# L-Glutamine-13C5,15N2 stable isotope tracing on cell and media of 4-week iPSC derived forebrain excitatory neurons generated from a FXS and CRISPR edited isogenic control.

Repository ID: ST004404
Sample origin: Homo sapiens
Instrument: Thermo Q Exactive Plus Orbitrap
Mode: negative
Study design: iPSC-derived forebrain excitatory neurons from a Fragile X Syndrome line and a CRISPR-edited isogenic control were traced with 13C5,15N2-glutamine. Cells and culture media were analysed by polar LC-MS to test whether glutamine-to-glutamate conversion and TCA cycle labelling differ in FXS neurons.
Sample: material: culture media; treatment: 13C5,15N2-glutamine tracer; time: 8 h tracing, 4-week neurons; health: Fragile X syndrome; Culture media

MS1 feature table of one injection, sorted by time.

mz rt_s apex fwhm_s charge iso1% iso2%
187.081 198 2.9e5 27 - - -
192.077 198 2.9e5 29 - - -
167.057 198 2.8e5 39 - - -
181.051 198 2.8e5 30 - - -
121.003 198 2.7e5 11 - - -
137.054 198 2.7e5 29 - - -
126.019 198 2.6e5 29 - - -
214.109 198 2.6e5 27 - - -
141.030 198 2.5e5 29 - - -
215.068 198 2.5e5 30 - - -
151.070 198 2.5e5 29 - - -
174.030 198 2.4e5 26 - - -
175.098 198 2.4e5 27 - - -
221.104 198 2.4e5 59 - - -
176.065 198 2.4e5 29 - - -
258.100 198 2.3e5 27 - - -
139.061 198 2.3e5 29 - - -
296.127 198 2.2e5 26 - - -
281.116 198 2.2e5 16 - - -
254.105 198 2.1e5 17 - - -
160.087 198 2.0e5 32 - - -
175.025 198 2.0e5 17 - - -
127.014 198 1.9e5 13 - - -
163.025 198 1.9e5 17 - - -
96.032 198 1.9e5 14 - - -
208.062 198 1.9e5 22 - - -
144.043 198 1.9e5 9 - - -
171.030 198 1.9e5 29 - - -
231.088 198 1.9e5 27 - - -
106.016 198 1.8e5 16 - - -
207.052 198 1.6e5 22 - - -
165.066 198 1.6e5 16 - - -
148.014 198 1.6e5 14 - - -
233.068 198 1.5e5 9 - - -
236.094 198 1.5e5 27 - - -
252.090 198 1.5e5 11 - - -
195.052 198 1.5e5 7 - - -
260.115 198 1.3e5 14 - - -
283.095 198 1.2e5 23 - - -
235.083 198 1.2e5 6 - - -
